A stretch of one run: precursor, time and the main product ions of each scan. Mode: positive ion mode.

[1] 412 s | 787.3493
      m/z Rel. Int.
   86.097         2
  125.000         5
  184.073       100
  184.961         3
  185.076        22
  785.082         9

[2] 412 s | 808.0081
      m/z Rel. Int.
  124.999         4
  184.073        95
  185.076        15
  786.602        26
  787.606       100
  788.606        10

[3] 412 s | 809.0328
      m/z Rel. Int.
  124.998         2
  184.073       100
  185.076         6
  625.512         5
  749.517         5
  786.601        41
  787.604        80
  788.611        27
  789.611        13
  790.614         3

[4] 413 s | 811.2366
      m/z Rel. Int.
   86.097         3
  125.000         7
  184.073       100
  184.864         2
  184.960         5
  185.075        17
  524.371         2
  808.000         3
  809.008        12

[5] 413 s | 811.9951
      m/z Rel. Int.
   86.097         3
  125.000         9
  184.073       100
  184.851         2
  184.864         2
  184.960         5
  185.075        32
  186.077         4
  525.375         3
  809.008        13
  810.008         2

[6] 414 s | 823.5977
      m/z Rel. Int.
  124.998         1
  184.073        24
  185.076         4
  502.331         1
  506.362         2
  526.306         1
  526.333         2
  527.330         1
  603.532         1
  627.539         2
  787.599         1
  810.601         4
  811.605         2
  812.627         1
  813.621         1
  814.614        42
  817.598         2
  817.624         6
  818.076         2
  818.599         3
  823.605       100

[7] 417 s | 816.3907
      m/z Rel. Int.
  184.073        56
  185.075        15
  186.077         8
  786.599         3
  787.605         4
  810.599         4
  811.601         4
  812.608       100

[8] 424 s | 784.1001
      m/z Rel. Int.
  124.999         2
  184.072       100
  185.076         5
  262.251         2
  369.352         2
  600.568         7
  762.622        13
  780.556        11
  780.629         5

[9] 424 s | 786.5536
      m/z Rel. Int.
   86.097         3
  124.999         8
  184.072       100
  184.850         3
  184.863         4
  184.959         8
  185.065         7
  185.166         6
  186.206         2
  502.326         3
  524.369         7
  603.531         3
  784.080        21

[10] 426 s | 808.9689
      m/z Rel. Int.
  184.073       100
  185.076         3
  625.517         7
  749.509         8
  750.514         2
  774.599        48
  786.601        13
  787.604        14
  788.607         3

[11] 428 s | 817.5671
      m/z Rel. Int.
  184.073        34
  185.075         2
  186.078         2
  800.617       100

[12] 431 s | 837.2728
      m/z Rel. Int.
   86.097         2
  124.999         5
  184.073       100
  184.960         3
  185.075        16
  834.939        10

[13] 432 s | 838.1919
      m/z Rel. Int.
  125.000         4
  184.073       100
  185.076        23
  186.077         5
  835.934         5

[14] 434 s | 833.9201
      m/z Rel. Int.
  184.073        97
  185.077         5
  650.520         4
  651.531        11
  760.583       100
  774.509         3
  775.523        12
  812.616        24
  813.620        26
  814.623         5

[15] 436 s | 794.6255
      m/z Rel. Int.
  184.073        16
  653.550       100

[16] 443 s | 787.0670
      m/z Rel. Int.
  124.999         2
  184.073       100
  185.075         8
  772.618        17

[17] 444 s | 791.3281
      m/z Rel. Int.
  124.999         3
  184.073       100
  185.075        30
  186.077        19
  786.596         5
  786.649         4
  787.600        10
  789.092         4

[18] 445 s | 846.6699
      m/z Rel. Int.
  184.072        23
  788.616       100
  839.633        32
  846.663        22

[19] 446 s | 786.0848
      m/z Rel. Int.
  184.073       100
  185.076         3
  615.563         2
  738.627         3
  756.585         2
  767.647         2

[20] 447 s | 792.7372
      m/z Rel. Int.
  184.073        99
  185.076        37
  186.077        30
  187.080         5
  651.568         7
  790.091         4
  790.622       100

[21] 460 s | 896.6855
      m/z Rel. Int.
  184.072        48
  814.630       100
  838.630        67
  896.681        19

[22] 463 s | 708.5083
      m/z Rel. Int.
  245.225         2
  263.238         4
  265.252         3
  337.274        64
  339.289        68
  495.264         6
  551.324        10
  567.562         5
  601.517       100
  607.386        15
  619.526        15
  636.558        22
  663.448        42
  708.509        63

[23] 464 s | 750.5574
      m/z Rel. Int.
   88.113         8
  184.072         7
  369.351         6
  580.539         8
  609.560         3
  663.452         2
  721.505       100
  750.556        74

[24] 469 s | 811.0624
      m/z Rel. Int.
  124.998         3
  184.072       100
  185.075         4
  626.584        37
  627.533         2
  627.587        15
  630.614         2
  668.601         7
  750.576        53
  751.578        27
  792.668         3
  807.993         2
  808.581         3

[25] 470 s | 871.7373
      m/z Rel. Int.
  184.072        19
  652.599        19
  776.590        26
  813.684       100
  835.663        50
  871.734        18

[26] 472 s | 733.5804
      m/z Rel. Int.
  591.571        22
  592.574       100

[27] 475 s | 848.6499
      m/z Rel. Int.
  184.072        17
  789.566         1
  790.630        51
  848.652       100

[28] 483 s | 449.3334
      m/z Rel. Int.
   59.061        56
  133.099         3
  147.116         6
  149.131         3
  161.136         3
  163.147         3
  173.132         3
  201.160         3
  207.213         3
  257.228         4
  369.178         2
  369.353       100
  449.339        31

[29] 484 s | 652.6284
      m/z Rel. Int.
  265.252         4
  339.289       100
  603.533        86
  621.549         3
  634.609         4
  638.579         6
  652.630        14

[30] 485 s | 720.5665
      m/z Rel. Int.
  100.113         6
  175.148         5
  184.072        12
  317.212         9
  333.206         6
  334.204         5
  339.223         9
  339.290        23
  351.214        14
  352.222         7
  369.350        67
  370.354        35
  579.536       100
  603.536        54
  634.610        12
  638.566         6
  652.552         9
  652.627        58
  660.497        13
  685.558        16
  702.568         8
  703.551         5

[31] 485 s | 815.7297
      m/z Rel. Int.
  184.072       100
  185.075        11
  186.077         4
  579.534         4
  720.579         8
  797.674         3
  813.079         3

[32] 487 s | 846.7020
      m/z Rel. Int.
  184.072        11
  387.288        13
  420.322         6
  665.584         5
  666.639         5
  684.650        16
  747.493         2
  760.583        16
  787.565         5
  788.613        14
  806.576       100
  846.693        17

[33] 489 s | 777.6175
      m/z Rel. Int.
   59.061         3
  373.196         7
  613.462         2
  684.204        10
  741.541       100
  777.613        39

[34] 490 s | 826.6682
      m/z Rel. Int.
  184.072        13
  640.598        14
  764.590        24
  804.650         2
  804.689         2
  823.667        70
  826.667       100

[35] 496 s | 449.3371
      m/z Rel. Int.
   59.060       100
  149.023        30
  167.036        11
  279.160        10
  301.135         7
  391.283        36
  391.316         3
  413.265        93
  436.339        32
  449.341        39

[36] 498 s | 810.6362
      m/z Rel. Int.
  184.073        28
  669.619       100
  751.524         2
  806.570        15
  808.018         2

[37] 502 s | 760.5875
      m/z Rel. Int.
  184.073        12
  369.352         1
  619.603        47
  760.597       100

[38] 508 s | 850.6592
      m/z Rel. Int.
  184.072        10
  252.266         1
  264.268         8
  282.278         1
  602.624         1
  614.622         4
  616.635         1
  632.632        10
  645.615         1
  650.641         1
  667.595         1
  671.629         5
  791.596         3
  794.686        22
  812.616        15
  812.693         5
  850.666       100

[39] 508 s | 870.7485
      m/z Rel. Int.
  184.072        21
  632.635         3
  783.573         5
  791.592         4
  794.689         6
  812.614        18
  850.665       100

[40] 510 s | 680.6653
      m/z Rel. Int.
   59.062        13
  604.601         2
  607.394         3
  662.647         3
  663.452         9
  670.611       100
  680.666        87

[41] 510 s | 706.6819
      m/z Rel. Int.
   59.062        15
  264.267         1
  495.273         1
  604.603         1
  607.388         1
  630.617         3
  648.627         1
  662.644         1
  663.455         3
  670.612         2
  680.665        12
  704.411         1
  706.682       100

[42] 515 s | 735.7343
      m/z Rel. Int.
   88.112         9
  161.132         4
  184.071         4
  243.209         2
  259.242         3
  264.264         2
  287.273         3
  295.222         4
  369.351       100
  382.353         2
  580.497         3
  630.616         6
  648.627         4
  663.566        10
  671.561         4
  671.611         4
  681.565         2
  687.574         4
  698.606        56
  735.734        19

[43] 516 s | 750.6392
      m/z Rel. Int.
   88.112         2
  135.117         1
  184.071         2
  203.176         1
  243.208         1
  257.229         1
  282.280         1
  287.275         1
  310.310         1
  319.230         1
  369.351        26
  630.617         3
  648.623         1
  663.565         1
  680.596         1
  687.568         1
  698.608         7
  715.579         1
  732.623         1
  735.572        12
  735.733         5
  750.637       100

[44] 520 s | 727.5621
      m/z Rel. Int.
  266.282         1
  284.294         1
  302.305         1
  359.219         8
  614.624         1
  632.633        17
  650.644        17
  727.565       100

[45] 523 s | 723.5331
      m/z Rel. Int.
   88.112         5
  147.116         2
  161.132         2
  243.208         2
  301.216         2
  302.220         2
  319.228         2
  320.231         2
  337.240         1
  355.188        12
  369.351        36
  370.354        46
  618.619         5
  624.625         1
  636.630         2
  646.447         6
  646.609        33
  663.458         2
  670.558         2
  688.576         6
  706.586         3
  723.532       100

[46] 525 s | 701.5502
      m/z Rel. Int.
  333.202        10
  369.350         6
  370.355         1
  579.533        37
  580.047         1
  650.642         2
  658.624         1
  668.654         2
  676.661         1
  690.637        19
  694.533         5
  694.682        23
  701.548       100

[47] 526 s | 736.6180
      m/z Rel. Int.
  147.116         4
  161.129         4
  184.071         4
  243.212         4
  319.226         7
  333.203         6
  367.337        15
  369.350        24
  370.355        10
  383.366        57
  385.345        28
  449.300         5
  579.531        13
  619.620         8
  690.640         5
  694.681         5
  701.546       100
  706.594        48
  718.615         4
  719.517         6
  719.590        10
  736.611        93

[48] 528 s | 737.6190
      m/z Rel. Int.
   59.062        12
  161.131         1
  243.211         1
  293.210         2
  311.223         1
  369.351        19
  384.370         1
  579.537         1
  679.562         1
  696.590         2
  702.571         1
  720.585         1
  735.261         1
  737.620       100

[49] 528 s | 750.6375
      m/z Rel. Int.
   88.112         1
  369.351         9
  370.353         1
  709.363         1
  737.619        44
  750.639       100

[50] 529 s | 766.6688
      m/z Rel. Int.
   88.112        20
  369.351         3
  625.521         1
  709.367         1
  725.547         1
  737.622         2
  750.557         4
  750.637        29
  766.670       100

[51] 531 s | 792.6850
      m/z Rel. Int.
   88.112        20
  184.072         7
  310.311         7
  369.350        12
  385.274         5
  607.556         2
  651.540         2
  707.368         2
  727.566        22
  727.613         2
  748.625        89
  792.682       100

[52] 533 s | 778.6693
      m/z Rel. Int.
  357.203        16
  491.342         2
  724.626         4
  725.545       100
  725.619        11
  743.623         4
  778.661        15

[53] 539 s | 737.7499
      m/z Rel. Int.
   88.112        29
  264.267         4
  282.279         1
  369.352         1
  383.366         2
  384.369         3
  579.531         1
  614.624         2
  632.633        20
  650.644         8
  702.576         1
  708.613         1
  708.697        24
  720.512         1
  720.589         2
  737.749       100

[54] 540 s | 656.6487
      m/z Rel. Int.
  252.268         6
  264.268        48
  282.280         9
  383.325         3
  439.379         3
  602.616         3
  608.634         7
  614.621         9
  632.572        10
  632.634       100
  638.629         3
  656.649        84

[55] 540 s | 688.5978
      m/z Rel. Int.
  133.084         1
  177.112         1
  265.247         1
  339.288         6
  367.335         7
  369.347        18
  370.358         2
  411.344         1
  439.395         1
  503.303         2
  608.625         2
  632.573         3
  632.634        12
  633.582        20
  651.596         1
  656.583         1
  656.648        37
  668.467         2
  668.570         1
  668.615         5
  671.585         1
  688.600       100

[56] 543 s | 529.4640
      m/z Rel. Int.
   57.072         2
  139.122         3
  149.059         1
  161.097         1
  165.055         3
  203.104         3
  219.174        11
  221.114         3
  233.186         2
  235.169         7
  257.223         2
  259.166         3
  271.259         1
  280.096         1
  367.205         5
  367.237         2
  367.336        15
  417.337         3
  487.448         9
  512.349         2
  512.468         2
  529.459       100

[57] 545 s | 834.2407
      m/z Rel. Int.
  184.072        22
  239.092         3
  299.061         7
  355.070        19
  356.070         5
  357.070         3
  359.029         5
  415.032         3
  429.086         6
  441.296         3
  647.456        23
  649.517        12
  651.527         3
  744.612         3
  773.511        13
  775.527         2
  798.572         2
  831.695        11
  832.239        57
  832.576       100
  832.705        16
  834.239        57

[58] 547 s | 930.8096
      m/z Rel. Int.
   59.062         3
  293.210         6
  339.289         2
  575.505         2
  577.518         8
  597.487        15
  599.501        15
  601.521        10
  603.535        16
  629.475         6
  631.493        46
  633.510         5
  657.507         3
  861.734         4
  872.702         5
  872.729         2
  879.745       100
  895.735         5
  913.751         8
  914.779        32

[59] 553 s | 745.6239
      m/z Rel. Int.
   88.112         3
  367.223         6
  369.352         9
  370.354         8
  735.567       100
  735.646        19

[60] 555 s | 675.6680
      m/z Rel. Int.
  360.351        58
  638.579         3
  640.626       100
  641.689         8
  641.911         4
  642.070         4
  642.110         4
  642.279        13
  642.477         8
  642.667         6
  642.879         4
  658.640         6
  675.664        12

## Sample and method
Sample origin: Mus musculus
Material: plasma
Treatment: maternal control diet plus BPA
Time: 10 months
Project: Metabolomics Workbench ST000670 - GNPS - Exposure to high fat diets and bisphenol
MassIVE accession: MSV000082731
